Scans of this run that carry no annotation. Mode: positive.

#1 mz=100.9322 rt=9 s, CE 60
55.0189 6
55.0552 100
56.9656 4
58.0661 10
59.0500 31
59.9311 32
60.0454 6
72.0452 2
73.0406 5
76.9338 2
82.0294 3
83.0498 21
89.0025 25
90.0010 3
90.9486 3
98.0077 28
99.0066 4
99.0513 2

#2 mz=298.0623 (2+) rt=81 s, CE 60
61.0115 11
61.0293 8
69.0344 10
72.9379 7
73.0293 7
81.0340 3
84.0816 16
85.0292 16
90.9482 7
95.0611 8
97.0291 10
110.0718 9
119.0360 5
132.9583 19
136.0620 100
174.9690 18
186.9685 6
234.9899 6

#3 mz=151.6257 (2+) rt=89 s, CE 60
56.0504 2
58.0661 100
59.0739 61
60.0817 9
67.0551 2
72.0817 3
74.0608 6
84.0815 11
114.1283 8
128.6231 6
151.6257 29

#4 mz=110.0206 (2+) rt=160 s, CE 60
55.9353 2
72.9380 19
75.4967 2
77.9995 3
86.5060 3
87.0048 100
87.5064 5
88.0049 9
90.9484 10
96.0100 22
97.0101 11
98.5126 5
113.9641 73
115.9644 8
116.9726 3
131.9745 32
133.9750 2

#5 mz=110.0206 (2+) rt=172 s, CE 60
55.9353 2
72.9379 14
77.9992 3
86.5061 3
87.0048 100
87.5064 6
88.0048 4
90.9484 9
96.0099 25
97.0101 5
98.5126 7
113.9641 64
115.9643 3
131.9745 30

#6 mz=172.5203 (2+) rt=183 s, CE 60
55.9353 39
68.9430 23
71.9301 87
72.9379 100
89.9406 40
90.9038 20
90.9484 28
92.0501 41
107.9508 46
109.9692 26
113.9640 43
116.0497 16
125.9612 34
130.9667 32
131.9748 26
148.0396 68
148.9771 69
162.0550 27

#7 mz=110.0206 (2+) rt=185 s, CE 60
55.9353 3
72.9380 21
77.9994 2
87.0048 100
87.5060 6
88.0049 5
90.9484 10
96.0100 29
97.0103 5
98.5128 6
113.9641 76
115.9643 3
131.9745 34

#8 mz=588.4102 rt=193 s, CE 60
70.0659 1
84.0815 1
147.0993 1
588.4097 100

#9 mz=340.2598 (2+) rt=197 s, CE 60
55.0552 3
69.0707 17
79.0550 11
96.0814 23
113.1077 7
114.0918 100
115.0952 5
209.1654 6
322.2495 3
435.3343 2
436.3156 2
453.3452 2
566.4283 2

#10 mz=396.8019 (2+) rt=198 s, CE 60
69.0707 16
79.0550 11
96.0814 22
97.0653 2
113.1078 8
114.0918 100
115.0952 5
209.1649 7
226.1913 2
228.1598 3
322.2487 2
435.3327 2

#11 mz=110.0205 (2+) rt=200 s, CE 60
55.9353 3
72.9379 19
75.4968 2
77.9993 5
86.5061 4
87.0048 100
87.5063 5
88.0050 3
90.9483 10
96.0100 27
96.5109 2
97.0103 6
98.5126 6
113.9641 72
115.9645 3
131.9745 33

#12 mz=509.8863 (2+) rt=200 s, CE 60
79.0550 12
96.0814 28
97.0654 3
113.1078 10
114.0918 100
115.0951 4
209.1650 12
226.1913 4
227.1752 3
228.1594 7
322.2486 4
341.2435 4
435.3321 3
452.3591 3
548.4193 3
565.4421 3
566.4325 2
678.5255 4

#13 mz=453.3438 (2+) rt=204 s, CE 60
69.0707 15
79.0550 10
96.0814 24
97.0654 3
113.1079 8
114.0917 100
115.0952 4
209.1648 9
226.1916 3
227.1755 3
228.1592 5
322.2482 4
341.2428 2
435.3357 2
548.4161 2
565.4473 2

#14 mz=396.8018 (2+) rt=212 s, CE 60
67.0551 28
69.0707 25
70.0660 87
72.0816 24
79.0550 31
81.0707 20
87.0924 16
88.0764 37
91.0549 22
93.0704 14
95.0862 12
96.0814 21
105.0703 11
105.1028 12
114.0917 100
117.0702 10
361.2842 8
379.2961 19

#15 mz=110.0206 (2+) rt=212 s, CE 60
55.9353 3
72.9379 20
77.9994 3
87.0047 100
87.5066 3
88.0049 4
90.9484 10
96.0099 27
97.0099 4
98.5126 8
113.9641 71
114.9659 2
115.9642 3
131.9745 30

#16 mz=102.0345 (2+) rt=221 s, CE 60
56.9657 100
58.0661 38
58.5055 5
60.0453 15
61.0406 35
67.5108 29
74.0609 5
74.0972 5
76.5160 23
79.0186 21
88.0239 18
97.0290 3

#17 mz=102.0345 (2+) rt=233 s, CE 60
56.0504 3
56.9657 100
58.0661 41
60.0453 17
61.0406 36
67.5107 22
74.0610 8
74.0972 7
76.5160 24
79.0187 15
85.5209 2
88.0238 23

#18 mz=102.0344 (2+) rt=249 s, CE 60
56.9657 100
58.0661 44
58.5054 6
60.0453 21
61.0405 40
61.0487 6
67.5107 18
74.0609 6
74.0973 6
76.5160 23
79.0187 18
85.0293 2
88.0238 20

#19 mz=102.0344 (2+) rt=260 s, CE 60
56.0503 2
56.9657 100
58.0661 42
58.5054 2
60.0454 33
61.0405 61
67.5108 26
74.0609 9
74.0973 3
76.5161 26
79.0187 15
84.0453 2
85.5212 2
88.0240 25
92.3071 3

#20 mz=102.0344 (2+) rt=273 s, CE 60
56.0504 3
56.9657 100
58.0661 56
59.0613 3
60.0453 37
61.0405 65
61.0487 11
67.5107 21
74.0609 10
74.0972 10
76.5159 23
79.0186 18
85.5214 2
88.0238 21
130.2247 2

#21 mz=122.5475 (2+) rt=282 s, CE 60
56.9657 100
58.5054 7
67.5107 28
70.0134 6
76.5159 24
79.0186 56
79.0550 5
79.5205 3
81.0707 3
85.5211 3
88.0238 56
90.5264 5
95.0497 7
97.0290 4
99.5317 6
105.0342 3
105.0704 4
107.0735 7

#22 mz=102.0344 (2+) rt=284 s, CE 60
56.0504 5
56.9657 100
57.0708 4
58.0660 47
58.5055 5
60.0453 36
61.0405 63
61.0487 10
67.5107 20
74.0608 8
74.0973 9
76.5160 19
79.0186 18
88.0238 25
92.3040 2

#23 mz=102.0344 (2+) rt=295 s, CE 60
56.0504 5
56.9657 100
57.0709 2
58.0661 68
58.5055 5
60.0453 39
61.0405 64
61.0487 12
67.5108 31
74.0609 10
74.0973 12
74.9762 2
76.5159 22
79.0186 20
88.0238 21
92.3028 2

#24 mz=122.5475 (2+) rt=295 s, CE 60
56.9658 100
58.5055 6
67.0551 2
67.5108 27
70.0134 5
76.5160 22
79.0187 56
79.0551 5
79.5203 3
81.0708 4
88.0239 60
90.5266 8
95.0497 7
97.0291 5
99.5318 8
105.0341 3
105.0704 4
107.0735 6

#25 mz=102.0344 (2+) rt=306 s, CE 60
56.0504 5
56.9657 100
58.0661 65
60.0453 42
61.0405 70
61.0488 12
67.5107 26
72.0816 2
74.0608 9
74.0973 12
76.5160 23
79.0185 17
84.0813 3
85.0291 2
88.0239 22
92.3037 3

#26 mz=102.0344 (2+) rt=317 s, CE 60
56.0505 3
56.9657 100
58.0661 52
58.5055 3
60.0453 51
61.0405 76
61.0487 13
67.5108 23
72.0815 2
74.0609 9
74.0972 9
76.5159 28
79.0186 16
84.0453 2
85.0291 2
88.0238 20
99.5317 3

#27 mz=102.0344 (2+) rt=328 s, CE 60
56.0504 6
56.9657 100
57.0707 3
58.0661 59
58.5055 3
60.0453 45
61.0405 71
61.0487 12
67.5108 25
72.0817 2
74.0610 10
74.0974 9
76.5160 22
79.0186 19
85.0293 5
88.0239 24

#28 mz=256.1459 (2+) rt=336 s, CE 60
52.6116 11
56.9657 100
57.0708 18
61.8374 14
63.7670 12
65.9920 11
73.1237 11
73.3671 11
83.1904 12
92.3032 22
92.3085 12
93.0705 14
103.6357 12
193.3887 15
209.8914 28
224.1241 18
233.1295 26
365.0621 14

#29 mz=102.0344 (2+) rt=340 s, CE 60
56.0505 4
56.9657 100
58.0661 74
58.5054 3
59.0616 2
60.0453 50
61.0405 76
61.0488 13
67.5108 26
72.0815 3
74.0609 9
74.0972 15
76.5159 25
79.0186 17
88.0239 21
92.3046 3
97.0289 2

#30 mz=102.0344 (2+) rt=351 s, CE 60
56.0504 7
56.9657 100
57.0709 2
58.0661 82
58.5056 3
60.0453 54
61.0405 78
61.0487 18
67.5108 23
74.0609 8
74.0973 19
76.5160 27
79.0185 18
84.0453 2
85.5211 3
88.0238 26
92.3061 8
99.5318 3

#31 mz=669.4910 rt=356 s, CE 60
91.9888 7
541.7408 7
643.5508 9
669.4893 100

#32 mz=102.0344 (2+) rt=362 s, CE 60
56.0504 6
56.9657 100
58.0661 78
58.5056 3
60.0453 53
61.0405 72
61.0487 17
67.5108 19
72.0816 2
74.0608 8
74.0972 14
76.5160 23
79.0186 18
84.0813 4
88.0239 21
99.5317 3

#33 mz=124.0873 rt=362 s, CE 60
52.0562 20
60.9586 39
80.0501 29
84.0114 22
96.0450 39
124.0872 100

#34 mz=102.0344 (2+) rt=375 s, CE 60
56.0503 5
56.9657 100
57.0707 2
58.0660 89
60.0453 56
61.0405 74
61.0486 20
66.0308 2
66.0345 3
67.5107 30
72.0817 2
74.0609 12
74.0972 14
76.5160 30
79.0186 21
84.0812 3
88.0238 22
124.2948 2

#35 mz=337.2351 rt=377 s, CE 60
55.0550 6
81.0705 8
91.0548 10
105.0703 5
136.0854 6
337.2342 100

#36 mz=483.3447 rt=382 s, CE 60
141.9727 5
148.8673 6
159.1815 6
202.0139 5
483.3454 100

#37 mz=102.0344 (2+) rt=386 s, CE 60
56.0504 3
56.9657 98
57.0706 3
58.0661 100
58.5056 2
60.0453 64
61.0405 70
61.0487 17
67.5108 33
72.0817 3
74.0608 8
74.0972 15
76.5160 19
79.0187 18
84.0815 2
85.0293 2
88.0238 19
92.3034 3

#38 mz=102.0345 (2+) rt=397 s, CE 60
56.0505 3
56.9657 82
58.0661 100
58.5056 7
60.0453 62
61.0406 75
61.0488 16
67.5107 28
72.0816 3
74.0608 14
74.0972 15
76.5159 22
79.0187 14
84.0816 4
85.0292 2
88.0239 27
113.5814 2
145.4608 2

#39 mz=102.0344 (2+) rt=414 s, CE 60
56.0504 3
56.9657 74
58.0661 100
60.0453 55
61.0405 64
61.0487 17
67.5108 14
72.0816 3
74.0608 7
74.0972 19
76.5159 20
79.0186 16
88.0238 19

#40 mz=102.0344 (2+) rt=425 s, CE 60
56.0504 5
56.9657 68
58.0661 100
58.5054 2
60.0453 51
61.0405 58
61.0487 15
67.5107 15
72.0817 3
74.0609 8
74.0972 20
76.5160 16
79.0187 12
84.0816 3
88.0239 14

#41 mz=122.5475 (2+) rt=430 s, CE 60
56.9657 100
58.5055 4
67.5108 27
70.0134 6
76.5160 21
79.0187 57
79.0551 4
79.5206 3
81.0707 3
88.0239 62
88.5257 3
90.5265 9
95.0498 6
97.0291 6
99.5318 8
105.0339 3
105.0705 4
107.0735 8

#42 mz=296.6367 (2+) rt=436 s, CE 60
55.0553 37
57.0708 100
67.0552 47
69.0707 33
71.0864 41
81.0707 37
83.0863 24
85.1018 20
95.0860 40
105.9803 42
109.1016 17
173.9228 61
185.9463 22
188.9247 23
190.9252 55
213.9411 50
215.9570 83
271.9832 87

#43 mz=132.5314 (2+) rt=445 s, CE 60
59.9311 9
88.0049 14
88.5067 6
89.0026 100
89.5035 8
90.0012 7
97.0101 17
97.5124 7
98.0078 95
98.5090 7
100.5105 39
107.0130 11
109.5157 12
115.9645 14
117.9599 73
118.9678 26
135.9702 27
140.9757 6

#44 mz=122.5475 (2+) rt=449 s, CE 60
56.9657 100
58.5054 7
67.5107 28
70.0133 6
76.5160 22
79.0186 60
79.0550 5
79.5205 2
81.0706 3
85.5211 2
88.0238 59
88.5259 4
90.5265 10
95.0496 6
97.0290 5
99.5317 8
105.0703 6
107.0735 9

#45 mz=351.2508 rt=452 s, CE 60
67.0551 8
81.0705 8
91.0551 8
151.1960 6
172.1299 6
351.2500 100

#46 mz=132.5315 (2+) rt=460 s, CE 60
59.9312 8
88.0049 14
89.0026 100
89.5032 7
90.0013 6
97.0101 15
97.5124 7
98.0078 97
98.5088 7
99.0064 6
100.5105 36
107.0130 8
109.5157 13
112.0182 6
115.9645 15
117.9599 72
118.9678 26
135.9703 23

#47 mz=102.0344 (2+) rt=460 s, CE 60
56.0504 4
56.9657 40
58.0661 100
60.0453 37
61.0405 45
61.0487 13
67.5109 8
72.0817 4
74.0610 7
74.0973 19
76.5159 10
79.0189 9
84.0815 4
88.0238 10

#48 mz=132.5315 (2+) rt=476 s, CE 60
59.9312 8
88.0050 15
89.0026 100
89.5032 7
90.0013 6
97.0102 12
97.5123 9
98.0079 99
98.5090 8
99.0066 8
100.5105 37
107.0130 8
109.5157 13
112.0181 5
115.9645 16
117.9599 82
118.9679 27
135.9703 26

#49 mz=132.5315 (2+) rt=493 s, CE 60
59.9311 8
88.0049 14
89.0026 100
89.5039 5
90.0014 6
97.0101 14
97.5123 7
98.0078 90
99.0064 6
100.5105 37
107.0130 11
109.5157 11
112.0181 5
115.9644 14
117.9599 72
118.9678 24
119.9575 5
135.9703 25

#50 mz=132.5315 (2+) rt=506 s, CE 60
59.9311 7
88.0049 14
89.0026 100
89.5034 8
90.0012 7
97.0101 15
97.5123 7
98.0078 97
98.5086 6
99.0064 7
100.5105 34
107.0131 9
109.5157 12
115.9644 15
117.9599 73
118.9678 25
135.9703 24
140.9756 5

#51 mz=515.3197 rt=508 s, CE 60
77.9331 4
154.9250 5
424.5171 6
515.3187 100

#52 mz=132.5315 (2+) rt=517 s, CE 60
59.9311 8
88.0049 14
89.0026 100
89.5036 6
90.0014 7
97.0102 13
97.5124 7
98.0079 94
98.5088 7
99.0064 8
100.5105 40
107.0130 10
109.5157 12
112.0182 7
115.9645 15
117.9599 76
118.9679 27
135.9703 24

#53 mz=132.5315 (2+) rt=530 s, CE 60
59.9312 9
88.0050 14
89.0026 98
89.5038 7
90.0013 6
97.0102 14
97.5122 10
98.0078 100
98.5087 7
99.0064 7
100.5105 42
107.0130 10
109.5157 14
112.0183 7
115.9644 16
117.9599 78
118.9679 27
135.9703 28

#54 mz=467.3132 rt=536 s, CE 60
55.0552 8
67.0551 6
81.0706 7
91.0549 9
93.0706 9
95.0499 8
95.0862 9
105.0703 10
136.9517 6
140.0276 7
317.2447 12
318.2458 7
346.1095 7
374.2896 7
377.3445 6
467.3148 100

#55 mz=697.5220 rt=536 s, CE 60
57.9319 3
64.9578 3
252.8242 3
697.5221 100

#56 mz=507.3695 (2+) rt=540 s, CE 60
71.0864 20
73.0293 36
73.0655 4
80.0554 4
85.1020 14
87.0448 15
89.0604 100
90.2075 3
92.3056 12
102.0685 3
117.0921 3
117.4910 3
123.4062 3
133.0862 41
165.7116 3
177.1120 7
660.6876 3
929.1352 4

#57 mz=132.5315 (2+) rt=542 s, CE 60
59.9312 9
88.0050 15
89.0027 97
89.5037 6
90.0013 7
97.0102 14
97.5124 8
98.0079 100
98.5087 8
99.0066 8
100.5105 41
107.0130 10
109.5158 13
115.9645 16
117.9600 78
118.9679 27
135.9703 24
140.9756 6

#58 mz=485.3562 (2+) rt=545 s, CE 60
69.0707 2
71.0863 21
73.0293 28
73.0657 9
80.0552 7
85.1018 10
87.0448 15
89.0604 100
92.3027 3
92.3074 3
133.0863 47
177.1123 10
221.1385 3
447.3458 2

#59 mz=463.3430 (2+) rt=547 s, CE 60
71.0864 19
73.0292 28
73.0657 4
80.0550 2
85.1017 13
87.0447 13
89.0604 100
92.3024 3
92.3080 4
102.0684 6
107.0708 2
124.0810 2
133.0860 36
177.1127 11

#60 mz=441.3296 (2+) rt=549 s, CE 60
67.0551 8
69.0707 12
71.0864 16
73.0292 23
81.0705 11
85.1018 10
87.0447 9
89.0604 63
92.3043 11
93.0706 8
95.0861 18
98.9848 100
105.0706 9
107.0860 8
119.0859 8
133.0863 27
155.0105 45
177.1122 8

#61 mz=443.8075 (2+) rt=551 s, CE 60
69.0707 21
71.0864 46
81.0704 16
83.0498 15
85.1023 12
89.0602 100
91.0551 19
92.3043 17
95.0861 15
98.9849 69
105.0703 14
133.0862 16
165.0916 18
525.2944 19
569.3146 21
613.3375 15
649.4501 15
722.3348 11

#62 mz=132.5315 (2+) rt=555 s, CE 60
59.9312 9
88.0050 15
89.0026 99
90.0013 6
91.0550 12
97.0102 14
97.5123 7
98.0079 100
98.5087 8
99.0064 7
100.5105 37
105.0704 14
107.0132 8
109.5157 13
115.9645 14
117.9599 77
118.9679 23
135.9703 24

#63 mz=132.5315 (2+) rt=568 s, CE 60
59.9311 8
88.0050 14
88.5066 7
89.0026 99
89.5036 6
90.0013 7
97.0101 17
97.5117 7
98.0079 100
98.5088 8
99.0063 7
100.5105 38
107.0130 11
109.5157 13
115.9645 16
117.9599 78
118.9679 27
135.9703 26

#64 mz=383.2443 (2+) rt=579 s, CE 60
55.0551 35
67.0551 100
69.0708 22
79.0550 36
81.0706 76
91.0550 30
92.3029 17
92.3087 7
93.0706 31
95.0862 50
105.0701 8
109.1017 17
116.9847 33
130.9999 27
140.9843 33
143.0005 24
157.0160 19
166.9849 7

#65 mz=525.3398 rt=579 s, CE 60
51.0159 2
57.0708 5
73.0292 4
89.0601 4
104.1074 3
165.0038 3
229.2317 3
432.7133 4
516.2887 4
525.3406 100

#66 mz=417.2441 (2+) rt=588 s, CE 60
59.0501 86
79.0551 7
87.0448 59
91.0548 16
92.3068 10
118.0657 15
123.0442 8
130.0656 7
131.0733 8
132.0814 8
146.0966 100
158.0967 8
180.1284 44
203.1306 17
204.1384 18
232.1504 15
319.2174 38
423.2663 7

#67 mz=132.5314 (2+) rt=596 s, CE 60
59.9311 9
88.0050 16
88.5036 6
89.0026 100
89.5039 6
90.0013 9
97.0101 14
97.5122 8
98.0078 100
98.5088 7
99.0064 7
100.5105 40
107.0129 8
109.5157 13
115.9645 16
117.9599 77
118.9679 25
135.9703 23

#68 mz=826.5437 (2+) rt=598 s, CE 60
133.0858 18
147.1151 2
147.8875 2
177.1126 4
180.1568 3
204.0490 3
242.8275 2
309.2789 100
310.2816 6
509.6502 4
586.3918 3
664.6722 3
789.7581 3
826.5547 5
900.6950 3
1024.2614 3
1026.5601 4
1546.7096 4

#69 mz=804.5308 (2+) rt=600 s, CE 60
133.0865 25
169.5713 3
177.1123 5
232.8924 2
291.5185 3
294.9496 3
309.2789 100
310.2853 4
438.7077 3
522.4071 3
989.2747 4
1028.0355 3
1136.1383 4
1589.7517 4

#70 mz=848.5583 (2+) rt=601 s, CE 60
133.0859 19
141.1015 2
177.1125 3
181.7278 2
303.9835 3
309.2789 100
310.2822 3
959.3162 4
1365.5612 4

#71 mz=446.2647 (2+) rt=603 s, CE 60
79.0550 7
87.0447 59
91.0550 17
92.3032 8
117.0581 10
118.0654 21
130.0653 13
131.0736 6
144.0809 11
146.0966 100
158.0968 14
180.1280 56
180.6290 16
204.1384 13
232.1505 22
319.2180 43
423.2653 17
481.3077 6

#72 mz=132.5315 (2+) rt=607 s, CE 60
59.9312 8
88.0049 12
89.0026 89
90.0012 6
97.0101 15
97.5123 7
98.0078 100
98.5087 7
99.0063 8
100.5105 30
107.0130 10
109.5157 13
115.9645 14
117.9599 73
118.9678 24
119.9576 5
135.9703 21
140.9756 5

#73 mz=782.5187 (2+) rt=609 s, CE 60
109.0285 2
109.1016 3
111.0447 3
116.6961 2
130.9722 2
133.0860 22
177.1121 4
204.2167 3
277.2234 3
281.8143 4
309.2792 100
310.2819 20
339.3025 3
565.9629 4
737.0451 4
737.9880 4
782.5226 15

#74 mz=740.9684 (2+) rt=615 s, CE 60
155.1091 8
309.2797 100
310.2835 13
357.2789 9
393.2072 9
855.1983 11
1122.1725 10
1155.6376 72
1199.6532 17

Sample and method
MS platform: Thermo Q Exactive Orbitrap
Run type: pooled QC
Run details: material: Feces; duration: 2 weeks; chromatography: Reversed phase; ACQUITY UPLC HSS T3 (100 x 2.1mm, 1.8um)
Data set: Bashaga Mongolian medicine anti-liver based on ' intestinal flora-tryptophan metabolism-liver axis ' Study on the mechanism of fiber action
